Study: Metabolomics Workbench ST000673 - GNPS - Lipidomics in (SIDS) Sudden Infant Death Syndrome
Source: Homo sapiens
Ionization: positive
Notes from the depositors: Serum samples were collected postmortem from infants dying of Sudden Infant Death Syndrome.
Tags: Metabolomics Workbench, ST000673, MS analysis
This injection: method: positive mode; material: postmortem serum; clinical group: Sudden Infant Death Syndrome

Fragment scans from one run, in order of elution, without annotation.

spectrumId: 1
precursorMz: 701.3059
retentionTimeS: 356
ms2:
  184.073: 100
  595.158: 2
  597.180: 14
  639.127: 7
  640.191: 2
  641.168: 44
  643.293: 10
  683.534: 25
  684.486: 7
  699.293: 10

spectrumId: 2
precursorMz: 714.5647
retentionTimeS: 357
ms2:
  86.098: 1
  184.073: 39
  502.495: 2
  520.508: 2
  542.486: 22
  543.491: 3
  573.485: 19
  599.500: 1
  666.477: 43
  667.483: 5
  685.017: 1
  685.565: 1
  697.541: 1
  703.574: 100
  704.574: 16
  714.554: 29

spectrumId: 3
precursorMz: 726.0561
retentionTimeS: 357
ms2:
  86.100: 1
  146.983: 3
  502.505: 2
  503.495: 1
  521.513: 2
  542.491: 49
  543.494: 56
  666.481: 64
  667.486: 100
  726.057: 7

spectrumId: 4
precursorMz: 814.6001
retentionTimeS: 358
ms2:
  184.072: 16
  325.277: 1
  341.307: 3
  342.309: 4
  343.311: 2
  353.309: 2
  544.337: 3
  603.529: 1
  627.533: 13
  628.534: 17
  629.541: 100
  631.478: 4
  673.505: 4
  755.456: 2
  755.515: 1
  756.546: 82
  761.531: 1
  806.575: 6

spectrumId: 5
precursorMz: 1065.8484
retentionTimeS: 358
ms2:
  184.072: 14
  520.495: 1
  542.497: 3
  666.484: 8
  703.572: 100
  704.575: 5
  704.599: 1
  714.548: 2
  725.554: 67
  725.613: 2
  726.539: 2
  726.566: 4
  849.524: 2
  1065.841: 50

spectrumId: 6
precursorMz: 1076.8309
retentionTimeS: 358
ms2:
  542.489: 7
  666.480: 20
  667.485: 2
  725.554: 100
  726.558: 11
  1076.836: 35

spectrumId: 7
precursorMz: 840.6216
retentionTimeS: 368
ms2:
  184.073: 10
  655.554: 7
  782.566: 100
  840.614: 28

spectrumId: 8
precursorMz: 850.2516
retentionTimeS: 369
ms2:
  147.062: 1
  184.072: 5
  207.033: 2
  221.084: 1
  223.063: 3
  266.998: 4
  268.977: 1
  281.052: 9
  297.082: 4
  341.019: 11
  355.069: 35
  371.101: 25
  415.040: 1
  429.090: 15
  445.120: 18
  503.106: 4
  519.146: 1
  577.126: 3
  651.538: 1
  665.550: 1
  706.545: 1
  725.565: 1
  728.549: 2
  729.517: 1
  752.559: 1
  752.581: 3
  763.466: 3
  790.540: 2
  792.579: 1
  804.540: 2
  804.570: 1
  806.527: 1
  815.179: 3
  815.215: 9
  819.050: 1
  850.249: 100

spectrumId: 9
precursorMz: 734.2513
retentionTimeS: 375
ms2:
  184.073: 100
  185.076: 28
  186.078: 11
  616.176: 96
  674.226: 17
  734.249: 8

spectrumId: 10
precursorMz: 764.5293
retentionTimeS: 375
ms2:
  184.073: 2
  313.274: 2
  327.289: 1
  340.286: 1
  354.281: 1
  385.275: 1
  579.534: 77
  623.503: 100
  706.535: 2
  764.526: 60

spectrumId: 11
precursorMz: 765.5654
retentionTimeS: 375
ms2:
  184.074: 1
  579.532: 6
  580.538: 52
  623.502: 9
  624.506: 100
  707.544: 1

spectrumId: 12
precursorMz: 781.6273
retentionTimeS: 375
ms2:
  146.981: 2
  184.074: 100
  185.075: 5
  262.056: 3
  478.324: 2
  549.501: 2
  550.333: 4
  579.534: 20
  598.483: 3
  645.493: 3
  646.492: 5
  647.491: 3
  653.438: 2
  722.466: 5
  732.555: 9
  733.540: 5
  733.570: 7
  734.555: 7
  752.023: 3
  754.527: 14
  755.528: 13
  756.527: 3
  756.550: 4
  757.558: 2
  764.524: 6
  764.556: 9

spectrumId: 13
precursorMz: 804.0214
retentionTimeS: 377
ms2:
  86.099: 1
  125.000: 1
  146.982: 3
  184.073: 61
  185.073: 6
  186.074: 2
  313.278: 2
  489.249: 3
  599.505: 7
  621.485: 80
  717.556: 2
  743.119: 1
  745.479: 80
  754.541: 2
  774.518: 2
  782.566: 86
  783.574: 100
  783.648: 3
  784.575: 44
  801.958: 2

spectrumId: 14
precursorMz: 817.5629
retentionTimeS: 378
ms2:
  184.073: 88
  185.075: 11
  219.174: 5
  459.228: 2
  622.482: 4
  631.532: 3
  632.565: 11
  645.468: 7
  645.494: 8
  646.488: 5
  717.565: 4
  717.591: 16
  734.592: 6
  744.479: 2
  755.533: 5
  758.550: 5
  758.587: 6
  759.577: 83
  769.482: 4
  769.496: 10
  770.474: 2
  782.557: 5
  782.579: 5
  783.546: 4
  783.576: 16
  784.570: 12
  800.561: 8
  804.552: 8
  805.549: 10
  806.569: 100
  807.569: 17
  807.595: 4
  808.551: 2
  808.584: 2
  809.567: 2
  809.590: 2

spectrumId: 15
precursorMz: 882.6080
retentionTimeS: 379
ms2:
  184.073: 17
  582.280: 1
  605.552: 11
  782.561: 100
  783.568: 48
  838.533: 5
  865.598: 1

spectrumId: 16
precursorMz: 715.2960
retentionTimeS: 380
ms2:
  184.075: 100
  185.082: 21
  313.266: 22
  574.468: 7
  574.499: 69
  600.495: 10
  600.516: 61
  614.200: 31
  616.184: 44
  655.141: 8

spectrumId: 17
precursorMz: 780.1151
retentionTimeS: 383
ms2:
  146.982: 5
  184.073: 46
  185.077: 6
  575.502: 14
  597.484: 51
  721.475: 70
  758.567: 63
  759.569: 100
  760.573: 54
  761.575: 3

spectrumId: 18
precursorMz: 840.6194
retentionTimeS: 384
ms2:
  184.073: 13
  502.326: 1
  655.564: 83
  782.566: 100

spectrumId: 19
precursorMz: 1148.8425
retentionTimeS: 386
ms2:
  184.073: 8
  502.329: 1
  575.501: 1
  597.477: 3
  597.504: 1
  598.485: 2
  721.475: 8
  722.481: 3
  758.566: 86
  759.573: 32
  760.567: 2
  780.548: 100
  781.554: 52
  782.567: 9
  1148.838: 62

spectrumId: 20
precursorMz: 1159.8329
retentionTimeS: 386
ms2:
  184.074: 3
  597.465: 1
  597.484: 5
  718.595: 1
  721.477: 10
  722.464: 2
  722.487: 3
  758.566: 16
  759.569: 5
  759.603: 1
  768.589: 3
  772.618: 1
  780.550: 100
  781.552: 42
  782.532: 3
  782.564: 12
  804.549: 8
  1159.833: 100

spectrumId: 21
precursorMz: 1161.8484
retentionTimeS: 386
ms2:
  184.074: 11
  185.072: 1
  575.489: 3
  597.488: 3
  598.477: 1
  623.491: 2
  721.455: 1
  721.492: 2
  722.479: 3
  747.499: 3
  758.567: 100
  758.641: 1
  759.567: 50
  760.574: 8
  760.611: 1
  761.571: 1
  772.579: 2
  780.550: 42
  781.549: 33
  782.523: 4
  782.567: 35
  783.571: 27
  784.555: 4
  784.588: 15
  785.583: 6
  804.555: 8
  805.552: 12
  806.569: 25
  807.537: 2
  807.565: 5
  807.587: 5
  808.586: 34
  809.594: 1
  1153.381: 1
  1161.843: 74

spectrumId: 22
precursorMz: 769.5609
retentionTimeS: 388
ms2:
  146.982: 1
  184.073: 24
  185.075: 1
  340.288: 1
  502.326: 2
  575.505: 3
  579.534: 2
  580.536: 21
  597.482: 11
  598.487: 1
  626.520: 6
  627.522: 4
  628.525: 27
  721.475: 14
  722.476: 2
  752.543: 2
  758.566: 100
  759.570: 16
  760.572: 2
  761.575: 2
  762.583: 1
  769.562: 74

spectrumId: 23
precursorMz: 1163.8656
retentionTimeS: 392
ms2:
  184.073: 12
  758.564: 51
  759.570: 26
  760.576: 3
  780.543: 1
  781.549: 1
  782.560: 3
  783.565: 2
  784.583: 100
  785.584: 54
  786.593: 3
  808.576: 1
  809.589: 1

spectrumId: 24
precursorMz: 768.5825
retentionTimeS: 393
ms2:
  184.074: 15
  339.290: 1
  340.292: 1
  341.296: 1
  579.534: 33
  583.550: 1
  585.480: 1
  625.516: 2
  626.522: 3
  627.524: 25
  653.551: 1
  709.477: 1
  751.550: 2
  758.568: 2
  759.572: 5
  760.581: 3
  761.577: 2
  768.579: 100

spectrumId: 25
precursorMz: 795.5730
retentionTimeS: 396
ms2:
  146.980: 1
  184.073: 20
  502.328: 1
  601.520: 3
  623.496: 12
  654.540: 2
  700.274: 1
  747.488: 14
  758.557: 2
  780.550: 1
  781.552: 2
  782.559: 3
  783.572: 3
  784.582: 100
  785.583: 11
  786.583: 1
  787.576: 1
  795.582: 37

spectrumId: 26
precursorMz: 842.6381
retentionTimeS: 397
ms2:
  184.073: 11
  657.574: 1
  784.582: 100
  842.635: 20

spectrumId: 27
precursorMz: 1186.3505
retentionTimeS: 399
ms2:
  184.072: 5
  597.494: 3
  721.474: 4
  731.600: 3
  747.484: 5
  753.589: 12
  754.591: 9
  758.566: 10
  766.576: 3
  767.559: 3
  780.551: 16
  781.535: 2
  781.570: 4
  782.551: 2
  782.576: 6
  784.585: 23
  785.562: 5
  785.577: 2
  785.590: 3
  786.595: 2
  788.548: 2
  793.588: 2
  796.563: 2
  804.543: 6
  805.552: 3
  806.561: 38
  807.563: 13
  807.600: 3
  808.580: 9
  809.619: 3
  810.606: 3
  830.545: 6
  830.582: 7
  831.585: 5
  834.605: 3
  1186.346: 100

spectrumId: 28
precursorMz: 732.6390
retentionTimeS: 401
ms2:
  86.098: 1
  125.000: 4
  184.073: 100
  185.076: 29
  714.595: 8
  730.259: 3

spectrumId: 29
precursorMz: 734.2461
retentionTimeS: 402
ms2:
  184.073: 80
  185.077: 7
  186.079: 6
  616.176: 100
  674.226: 20
  734.253: 8

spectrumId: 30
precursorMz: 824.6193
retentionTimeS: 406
ms2:
  184.074: 17
  185.077: 2
  737.582: 5
  751.548: 1
  764.483: 2
  766.574: 100
  788.505: 1
  824.612: 75

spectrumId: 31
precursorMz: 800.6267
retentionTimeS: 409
ms2:
  184.072: 34
  185.076: 6
  186.077: 3
  385.273: 24
  416.290: 12
  508.282: 1
  609.562: 2
  611.568: 2
  659.531: 8
  740.564: 2
  742.572: 100
  768.590: 3
  772.585: 2
  773.593: 2
  782.564: 3
  784.583: 2
  794.596: 3

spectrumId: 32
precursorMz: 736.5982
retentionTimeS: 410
ms2:
  125.000: 2
  184.073: 100
  185.076: 44
  186.077: 16
  734.219: 3

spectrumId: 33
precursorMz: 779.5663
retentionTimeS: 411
ms2:
  184.072: 1
  388.289: 1
  389.295: 1
  392.288: 1
  445.275: 1
  478.327: 5
  504.343: 7
  577.521: 3
  580.542: 1
  596.539: 6
  607.565: 4
  637.541: 1
  638.439: 1
  638.557: 2
  651.438: 3
  651.951: 1
  720.530: 11
  734.568: 2
  739.462: 1
  760.589: 5
  761.584: 1
  779.563: 100

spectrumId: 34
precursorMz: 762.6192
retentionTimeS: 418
ms2:
  125.000: 3
  184.073: 100
  185.076: 42
  186.078: 18
  760.149: 4

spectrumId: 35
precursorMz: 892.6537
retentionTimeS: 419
ms2:
  184.073: 11
  506.355: 1
  526.325: 3
  608.315: 2
  707.601: 5
  751.522: 1
  761.565: 2
  761.592: 3
  793.611: 2
  810.599: 5
  831.907: 1
  832.567: 3
  834.598: 100
  875.648: 1

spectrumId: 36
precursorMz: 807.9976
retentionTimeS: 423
ms2:
  146.981: 3
  184.073: 52
  185.078: 6
  506.357: 2
  603.530: 6
  625.514: 26
  749.506: 36
  786.597: 79
  787.603: 100
  788.607: 41

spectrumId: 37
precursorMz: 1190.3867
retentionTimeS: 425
ms2:
  184.072: 6
  603.538: 1
  625.513: 5
  749.508: 7
  750.513: 1
  783.563: 1
  786.598: 72
  787.609: 7
  800.614: 1
  808.579: 100
  809.581: 11
  810.594: 3
  811.609: 1
  832.592: 1
  1190.380: 37

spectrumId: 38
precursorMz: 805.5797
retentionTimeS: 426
ms2:
  184.074: 4
  185.079: 1
  346.010: 1
  502.331: 11
  503.311: 1
  504.348: 1
  506.362: 7
  507.352: 1
  603.538: 4
  663.437: 5
  664.268: 1
  718.553: 1
  718.575: 1
  746.494: 1
  746.526: 1
  760.577: 1
  765.473: 1
  786.607: 3
  787.620: 1
  805.571: 100

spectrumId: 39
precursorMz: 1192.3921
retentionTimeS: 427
ms2:
  184.075: 12
  535.534: 2
  626.534: 1
  639.645: 2
  640.646: 4
  750.524: 3
  761.593: 2
  786.540: 1
  786.604: 100
  787.605: 73
  788.606: 29
  789.573: 1
  789.604: 1
  789.618: 4
  808.580: 19
  809.583: 22
  810.545: 2
  810.598: 38
  811.614: 34
  812.581: 4
  812.610: 17
  813.611: 2
  813.630: 1
  1192.386: 32

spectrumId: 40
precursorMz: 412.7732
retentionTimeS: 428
ms2:
  71.084: 2
  86.097: 2
  125.001: 2
  162.946: 2
  163.016: 3
  166.061: 2
  184.073: 1
  319.193: 100
  321.215: 2
  323.229: 9
  412.775: 40
